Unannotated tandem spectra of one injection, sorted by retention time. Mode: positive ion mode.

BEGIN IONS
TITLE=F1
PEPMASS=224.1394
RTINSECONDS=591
79.0544 131
91.0551 428
93.0697 525
93.0776 169
93.0902 135
103.0574 213
117.9803 112
121.0654 441
165.0565 999
166.0562 120
END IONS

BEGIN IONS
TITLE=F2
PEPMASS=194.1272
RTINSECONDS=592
105.0717 360
107.0484 413
125.0022 164
133.0675 226
135.0442 999
135.0684 177
136.0502 146
138.0660 161
166.0293 112
168.9449 143
END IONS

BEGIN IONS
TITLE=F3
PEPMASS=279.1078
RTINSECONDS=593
136.9518 492
149.0248 999
168.9855 222
176.9863 568
177.9907 273
178.9956 264
201.0477 382
205.0196 261
219.0565 322
219.0677 258
END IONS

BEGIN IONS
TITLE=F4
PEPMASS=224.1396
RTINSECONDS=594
79.0545 136
91.0546 286
91.0631 121
93.0724 555
103.0553 121
121.0656 444
165.0560 999
165.0754 155
165.0844 162
166.0578 255
END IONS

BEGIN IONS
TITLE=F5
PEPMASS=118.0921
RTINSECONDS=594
91.0514 856
102.0562 742
102.9443 742
113.9631 771
114.0448 999
END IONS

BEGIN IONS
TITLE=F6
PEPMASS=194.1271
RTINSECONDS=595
80.0595 82
89.0360 114
105.0643 168
105.0715 161
106.9905 84
107.0487 524
133.0656 134
135.0443 999
192.1385 139
194.1237 452
END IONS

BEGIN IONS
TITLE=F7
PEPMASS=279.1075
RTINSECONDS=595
149.0252 999
154.0788 203
171.0363 244
176.9838 722
177.9851 203
194.9963 292
201.0460 253
205.0158 250
219.0590 688
236.0385 208
END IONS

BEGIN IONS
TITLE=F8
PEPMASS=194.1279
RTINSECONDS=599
107.0504 279
108.0588 77
133.0637 206
135.0440 999
135.0675 77
135.1636 75
137.0603 88
138.0675 80
149.9637 77
151.0605 70
END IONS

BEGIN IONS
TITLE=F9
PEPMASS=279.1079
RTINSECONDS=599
129.9717 171
141.0105 151
149.0231 999
153.9544 542
176.9799 336
176.9934 380
176.9970 321
194.9935 206
195.0193 162
219.0531 756
END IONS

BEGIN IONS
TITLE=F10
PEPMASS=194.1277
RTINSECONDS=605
89.0381 206
90.0448 118
100.0450 136
105.0714 527
107.0490 999
122.0353 122
133.0638 417
135.0433 937
136.0514 181
192.1564 199
END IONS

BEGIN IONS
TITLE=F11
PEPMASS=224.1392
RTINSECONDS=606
77.0403 118
91.0550 553
93.0698 999
107.0468 128
121.0649 446
139.0875 78
165.0537 810
166.0568 189
179.0964 76
222.1145 85
END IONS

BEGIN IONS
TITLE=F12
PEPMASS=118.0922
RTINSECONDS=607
105.0345 999
109.0461 867
113.9631 526
END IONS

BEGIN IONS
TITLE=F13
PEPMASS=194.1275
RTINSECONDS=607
105.0686 107
107.0497 712
124.9442 83
133.0671 211
134.0164 83
135.0464 999
136.0487 167
137.0495 86
192.0758 94
192.1374 86
END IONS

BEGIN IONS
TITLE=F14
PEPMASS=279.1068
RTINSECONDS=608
121.0272 234
136.9523 171
148.9917 239
149.0254 999
149.0398 158
176.9829 413
194.9910 163
202.9944 263
204.0082 149
219.0552 516
END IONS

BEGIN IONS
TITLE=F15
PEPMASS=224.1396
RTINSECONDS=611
77.0401 130
79.0556 229
91.0543 553
91.0631 268
92.0593 151
93.0696 894
121.0665 265
165.0560 999
165.0821 89
166.0646 213
END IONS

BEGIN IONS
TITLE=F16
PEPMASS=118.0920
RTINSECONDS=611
72.9371 457
99.9470 885
105.0361 999
105.0440 913
113.9354 771
END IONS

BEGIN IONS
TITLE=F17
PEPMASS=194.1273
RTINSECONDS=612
105.0711 273
107.0473 726
133.0674 253
133.0895 177
135.0449 999
136.0485 266
136.0607 145
149.0036 118
154.0061 118
178.9895 115
END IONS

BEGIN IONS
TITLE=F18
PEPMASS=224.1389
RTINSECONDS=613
77.0385 120
77.0476 52
91.0545 648
93.0707 215
121.0641 386
132.9711 52
135.0622 52
145.0611 67
165.0556 999
166.0600 116
END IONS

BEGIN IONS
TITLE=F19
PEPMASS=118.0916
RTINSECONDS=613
90.9492 91
95.1097 150
109.0157 87
118.0887 999
END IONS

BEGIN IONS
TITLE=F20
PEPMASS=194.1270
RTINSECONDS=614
90.0442 88
105.0706 93
107.0484 237
107.0573 109
125.0006 53
133.0658 250
135.0449 999
136.0469 83
166.9795 53
192.1416 93
END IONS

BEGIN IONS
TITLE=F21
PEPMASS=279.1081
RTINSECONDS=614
149.0243 999
149.0510 242
163.9774 202
176.9869 704
177.9771 233
179.0033 425
203.0003 270
203.9949 205
219.0583 828
238.0531 223
END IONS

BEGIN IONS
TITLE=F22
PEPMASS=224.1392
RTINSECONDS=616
79.0565 97
91.0537 261
93.0696 671
103.0537 111
121.0667 373
121.0753 221
146.0640 120
165.0562 999
166.0597 114
180.9613 128
END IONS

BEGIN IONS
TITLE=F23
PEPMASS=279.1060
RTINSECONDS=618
149.0230 956
150.0257 348
162.9706 365
173.0486 453
176.9827 999
179.0010 317
194.9961 401
203.0003 357
219.0583 639
236.0340 299
END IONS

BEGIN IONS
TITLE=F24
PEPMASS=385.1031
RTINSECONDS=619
112.1110 701
113.0547 723
139.0532 701
175.1235 638
236.0255 999
276.8750 935
281.0143 723
328.8454 786
346.0881 680
373.1153 680
END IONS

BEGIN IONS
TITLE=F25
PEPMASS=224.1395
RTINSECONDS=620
79.0530 145
91.0537 725
91.0683 125
93.0708 638
94.0742 130
121.0677 323
135.0426 108
165.0551 999
166.0590 117
222.1114 117
END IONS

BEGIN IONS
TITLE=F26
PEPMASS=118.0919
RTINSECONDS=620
90.8981 307
90.9346 282
92.9986 410
94.0928 90
94.9396 154
96.9745 346
105.0385 999
108.0397 435
111.0599 384
115.0081 422
END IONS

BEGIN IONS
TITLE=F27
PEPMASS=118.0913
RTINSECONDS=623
86.0959 792
88.9472 999
100.0741 930
103.9423 586
END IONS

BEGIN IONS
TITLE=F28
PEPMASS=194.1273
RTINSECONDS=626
90.0449 80
103.0546 104
105.0706 80
106.9921 89
107.0486 803
135.0443 999
136.0510 137
138.0672 127
172.9767 80
192.1586 82
END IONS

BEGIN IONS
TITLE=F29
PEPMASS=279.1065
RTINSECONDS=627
149.0238 999
150.0271 224
173.0538 243
176.9845 252
177.9823 246
179.0005 258
194.9950 206
201.0493 234
203.0007 240
219.0630 492
END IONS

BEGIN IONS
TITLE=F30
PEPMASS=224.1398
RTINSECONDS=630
91.0543 381
91.0628 231
92.0577 111
93.0704 494
103.0567 210
121.0674 417
121.0765 252
164.0351 118
165.0562 999
166.0570 96
END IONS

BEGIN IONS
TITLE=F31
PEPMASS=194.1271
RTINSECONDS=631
89.0374 208
89.0526 109
105.0712 419
107.0493 641
133.0661 324
133.0759 157
134.0589 140
135.0437 999
135.0483 754
194.1259 225
END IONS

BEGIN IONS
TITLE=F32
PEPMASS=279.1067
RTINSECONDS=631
128.0624 215
149.0230 918
152.0632 193
153.9549 334
154.9621 218
163.9739 215
176.9851 999
196.0123 243
203.0016 229
219.0574 689
END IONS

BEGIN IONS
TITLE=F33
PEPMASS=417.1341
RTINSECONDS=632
179.0495 306
296.0979 285
313.1341 353
345.0799 360
368.0748 442
385.0871 999
399.0840 748
399.1066 496
400.1102 279
401.0834 394
END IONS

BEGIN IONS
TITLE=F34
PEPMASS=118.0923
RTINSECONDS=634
87.0060 333
89.9403 640
105.0393 999
END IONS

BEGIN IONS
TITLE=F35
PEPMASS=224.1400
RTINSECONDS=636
74.0329 66
79.0539 95
91.0542 547
93.0692 400
120.0565 95
121.0642 420
135.9457 105
165.0572 999
165.0686 134
165.0805 105
END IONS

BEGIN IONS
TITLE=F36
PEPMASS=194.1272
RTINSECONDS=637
77.0382 54
91.0543 57
105.0727 257
107.0483 392
134.9680 64
135.0446 999
136.0514 55
137.0442 50
154.0556 54
192.1459 75
END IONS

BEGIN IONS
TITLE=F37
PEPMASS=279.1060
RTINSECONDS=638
149.0244 721
152.0616 199
153.9557 311
167.0290 170
176.9850 788
177.9793 256
179.0026 327
201.0456 221
205.0115 205
219.0575 999
END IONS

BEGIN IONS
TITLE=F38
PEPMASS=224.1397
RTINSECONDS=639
91.0549 613
93.0702 999
119.0548 176
121.0659 479
121.0783 136
163.0405 126
165.0546 946
166.0639 91
178.9535 138
222.1189 124
END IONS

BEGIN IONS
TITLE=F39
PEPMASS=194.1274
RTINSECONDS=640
79.0547 183
89.0439 113
105.0352 85
107.0510 361
126.0228 74
133.0620 237
134.0696 91
135.0431 999
135.0860 85
136.0482 87
END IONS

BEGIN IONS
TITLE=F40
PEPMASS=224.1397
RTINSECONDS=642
79.0534 240
91.0544 781
93.0707 616
103.0564 186
120.0497 197
120.0599 197
121.0665 430
122.0671 193
165.0542 999
166.0630 236
END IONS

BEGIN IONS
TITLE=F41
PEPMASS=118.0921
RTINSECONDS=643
85.0255 777
105.0456 999
113.9632 444
113.9860 555
END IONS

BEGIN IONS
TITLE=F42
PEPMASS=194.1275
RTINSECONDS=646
103.0593 87
107.0478 192
133.0640 258
135.0195 97
135.0449 999
137.0532 87
165.0345 164
181.0538 82
182.9910 79
192.1421 130
END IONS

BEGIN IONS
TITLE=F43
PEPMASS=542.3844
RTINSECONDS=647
199.1343 999
199.1599 55
200.1392 41
200.1575 49
243.1611 76
287.1774 46
331.2161 67
394.9738 59
507.3200 156
END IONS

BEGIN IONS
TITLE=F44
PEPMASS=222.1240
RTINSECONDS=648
91.0547 933
91.0660 129
93.0684 489
115.0525 185
119.0503 220
121.0652 604
149.0254 206
163.0407 321
165.0570 999
216.9173 164
END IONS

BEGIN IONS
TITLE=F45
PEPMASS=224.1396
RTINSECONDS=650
79.0505 140
84.0445 70
91.0537 349
93.0712 382
95.0575 76
103.0391 72
103.0539 87
121.0642 999
149.0411 70
165.0550 958
END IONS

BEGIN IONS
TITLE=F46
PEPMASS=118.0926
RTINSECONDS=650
90.9463 999
91.0602 476
END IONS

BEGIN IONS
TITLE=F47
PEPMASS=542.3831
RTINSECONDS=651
109.1035 91
177.1125 71
199.1328 999
200.1373 168
200.1474 57
331.2155 128
371.2302 44
375.2437 87
486.1893 48
507.3231 85
END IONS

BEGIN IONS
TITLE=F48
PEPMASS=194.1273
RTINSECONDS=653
105.0698 246
107.0493 290
108.0525 64
119.9457 76
133.0656 162
133.0947 64
134.0696 66
135.0430 999
136.0487 198
188.9257 64
END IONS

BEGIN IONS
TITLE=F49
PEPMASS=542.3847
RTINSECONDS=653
199.1326 999
199.1579 151
200.1308 106
200.1449 90
226.8919 110
321.8965 90
427.8747 96
507.3007 105
507.3197 285
542.3798 96
END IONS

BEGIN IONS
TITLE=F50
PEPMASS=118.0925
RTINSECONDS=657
96.0361 999
103.0609 856
107.0413 321
108.9583 856
115.0525 856
END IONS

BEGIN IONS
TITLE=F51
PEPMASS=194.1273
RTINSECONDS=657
105.0678 311
107.0503 572
129.9715 156
133.0659 813
134.0696 171
135.0385 618
135.0478 999
138.0658 427
170.9413 156
171.9435 176
END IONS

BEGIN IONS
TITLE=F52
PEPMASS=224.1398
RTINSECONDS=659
91.0535 449
93.0694 592
103.0575 114
119.0514 194
121.0644 503
122.0665 84
165.0569 999
166.0650 73
178.1211 94
219.0328 76
END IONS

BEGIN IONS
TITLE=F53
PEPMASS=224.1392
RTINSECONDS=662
91.0538 576
92.0607 74
93.0712 619
94.0738 112
95.0530 71
120.0900 65
121.0648 245
121.0737 198
165.0555 999
166.0593 306
END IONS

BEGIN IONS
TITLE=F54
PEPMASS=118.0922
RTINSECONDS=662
72.9411 49
76.9389 81
90.9463 213
92.0210 162
92.9470 91
98.9868 152
108.0684 65
118.0883 999
END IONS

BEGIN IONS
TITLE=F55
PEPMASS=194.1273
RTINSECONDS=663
90.0463 101
105.0456 101
105.0713 329
107.0505 629
107.0666 104
108.0506 174
133.0628 164
135.0428 999
138.0804 193
194.1250 266
END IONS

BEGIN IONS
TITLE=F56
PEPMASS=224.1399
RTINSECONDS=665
79.0519 72
91.0545 664
93.0701 853
94.0810 74
119.0512 122
121.0649 243
157.9830 81
165.0567 999
178.9917 124
208.0390 72
END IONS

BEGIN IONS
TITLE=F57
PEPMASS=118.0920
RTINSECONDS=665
105.0409 413
106.0159 803
115.9655 999
END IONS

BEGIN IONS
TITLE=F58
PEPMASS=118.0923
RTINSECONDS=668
86.0974 838
96.0331 999
113.8782 709
113.9828 838
114.0433 903
END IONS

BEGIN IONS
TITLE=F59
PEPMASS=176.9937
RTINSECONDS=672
97.0092 253
105.0378 268
112.9702 181
118.9636 217
125.0024 203
133.0594 188
137.0384 999
137.0676 217
158.1197 232
167.0409 224
END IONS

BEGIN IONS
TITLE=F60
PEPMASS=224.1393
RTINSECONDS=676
91.0549 764
93.0697 757
103.0551 165
105.0416 140
116.9723 167
121.0673 342
122.0688 207
165.0574 999
166.0573 297
178.1239 135
END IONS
